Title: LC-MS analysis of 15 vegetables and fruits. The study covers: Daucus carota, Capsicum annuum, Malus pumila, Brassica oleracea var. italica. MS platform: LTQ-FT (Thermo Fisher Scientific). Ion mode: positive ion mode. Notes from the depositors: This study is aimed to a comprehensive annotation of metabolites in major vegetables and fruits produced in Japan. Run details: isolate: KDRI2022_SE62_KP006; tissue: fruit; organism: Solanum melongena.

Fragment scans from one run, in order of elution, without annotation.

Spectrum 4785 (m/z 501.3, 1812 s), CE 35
[170.0,2.4]
[173.9,1.9]
[208.1,1.7]
[222.0,4.9]
[234.1,9.1]
[235.1,10.6]
[243.2,2.2]
[251.2,91.7]
[252.2,100.0]
[295.8,1.8]
[326.0,7.5]
[332.1,12.2]
[340.5,2.7]
[351.2,5.5]
[355.2,2.8]
[361.4,2.5]
[371.0,2.5]
[372.4,3.9]
[373.1,5.4]
[383.1,2.2]
[387.0,7.2]
[391.1,3.9]
[392.0,2.7]
[403.3,2.1]
[413.1,3.2]
[415.9,4.2]
[419.9,1.8]
[428.3,1.9]
[445.1,2.6]
[470.3,3.5]
[484.3,26.4]
[485.3,2.0]
[486.1,2.9]
[486.9,4.5]
[488.0,3.6]
[493.9,5.7]

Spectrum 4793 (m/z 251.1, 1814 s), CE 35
[71.9,3.3]
[89.0,11.9]
[113.9,7.0]
[114.9,2.9]
[137.9,2.1]
[163.0,7.8]
[192.1,7.2]
[234.1,100.0]

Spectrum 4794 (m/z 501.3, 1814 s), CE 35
[183.0,1.2]
[234.2,7.8]
[251.2,100.0]
[258.2,1.1]
[335.3,1.6]
[354.5,1.7]
[387.4,1.4]
[395.8,1.0]
[402.2,1.2]
[411.1,1.8]
[438.6,2.4]
[439.4,1.2]
[447.7,1.8]
[469.6,2.4]
[483.1,2.1]
[484.7,1.4]
[493.1,1.1]

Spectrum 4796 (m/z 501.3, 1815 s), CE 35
[163.1,2.8]
[234.3,11.5]
[235.2,6.9]
[251.1,99.0]
[252.2,100.0]
[274.3,1.2]
[276.0,1.2]
[327.3,1.0]
[332.1,2.7]
[373.8,1.1]
[388.2,1.3]
[397.7,1.1]
[437.3,1.1]
[438.3,1.2]
[447.3,1.0]
[458.5,1.1]
[467.1,1.1]
[484.4,3.0]
[485.2,1.5]
[486.2,2.8]
[489.9,1.9]
[492.9,1.3]

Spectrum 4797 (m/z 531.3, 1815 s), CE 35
[164.9,1.7]
[222.0,29.0]
[293.1,100.0]
[367.3,1.3]
[513.3,12.3]
[514.4,1.3]

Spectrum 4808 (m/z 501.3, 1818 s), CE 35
[163.0,3.0]
[234.1,10.3]
[237.1,1.1]
[251.0,100.0]
[252.3,1.1]
[396.5,1.7]
[405.4,1.2]
[412.1,1.2]
[444.4,1.5]
[483.2,1.2]
[484.2,1.5]

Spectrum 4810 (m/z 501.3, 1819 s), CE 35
[163.0,1.8]
[163.9,1.8]
[234.1,5.1]
[235.1,9.6]
[251.1,100.0]
[252.1,96.2]
[286.8,1.0]
[310.3,1.1]
[315.5,1.3]
[332.1,1.2]
[355.3,2.2]
[369.3,1.0]
[373.2,3.7]
[397.4,2.9]
[399.5,1.3]
[437.2,1.2]
[438.7,1.4]
[440.6,1.3]
[466.8,2.5]
[470.4,1.4]
[476.6,1.8]
[484.3,8.3]
[485.4,2.1]
[489.0,1.1]
[492.6,1.9]
[493.3,1.8]

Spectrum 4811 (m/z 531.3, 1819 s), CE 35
[165.0,1.8]
[222.0,29.1]
[293.1,100.0]
[320.1,3.1]
[321.0,2.9]
[322.2,4.7]
[339.2,1.3]
[513.3,12.7]
[514.3,1.2]

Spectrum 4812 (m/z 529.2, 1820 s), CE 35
[220.1,2.0]
[222.1,1.8]
[274.1,1.9]
[278.2,1.3]
[291.1,5.6]
[293.2,6.9]
[302.1,3.7]
[320.1,100.0]
[337.0,18.7]
[338.1,4.1]
[483.1,1.4]
[511.2,14.6]
[512.1,4.6]

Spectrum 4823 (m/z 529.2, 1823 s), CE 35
[220.1,1.4]
[222.1,2.4]
[274.1,1.7]
[278.1,1.3]
[291.1,4.7]
[293.2,5.9]
[302.1,2.9]
[308.1,1.2]
[320.1,100.0]
[337.1,20.2]
[338.1,4.2]
[483.1,1.5]
[511.1,14.1]
[512.1,4.8]

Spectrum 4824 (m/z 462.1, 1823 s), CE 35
[162.9,6.7]
[164.2,1.2]
[165.0,2.1]
[190.1,3.3]
[217.0,1.2]
[227.9,28.1]
[254.1,1.2]
[270.0,33.6]
[288.1,10.3]
[416.1,9.9]
[426.1,6.2]
[444.1,100.0]

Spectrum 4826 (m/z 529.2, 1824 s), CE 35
[164.9,1.4]
[220.1,10.1]
[221.1,2.1]
[222.0,10.1]
[223.2,1.4]
[274.1,1.5]
[275.2,2.2]
[279.2,1.3]
[291.1,29.4]
[292.2,6.5]
[293.2,36.9]
[294.2,6.6]
[302.1,3.1]
[303.2,4.0]
[308.1,1.4]
[309.1,1.4]
[320.1,89.8]
[321.1,100.0]
[337.0,14.6]
[338.1,24.0]
[339.2,3.9]
[367.4,1.1]
[458.2,2.0]
[484.3,2.7]
[495.2,1.1]
[511.4,17.9]
[512.2,21.6]
[513.2,7.9]
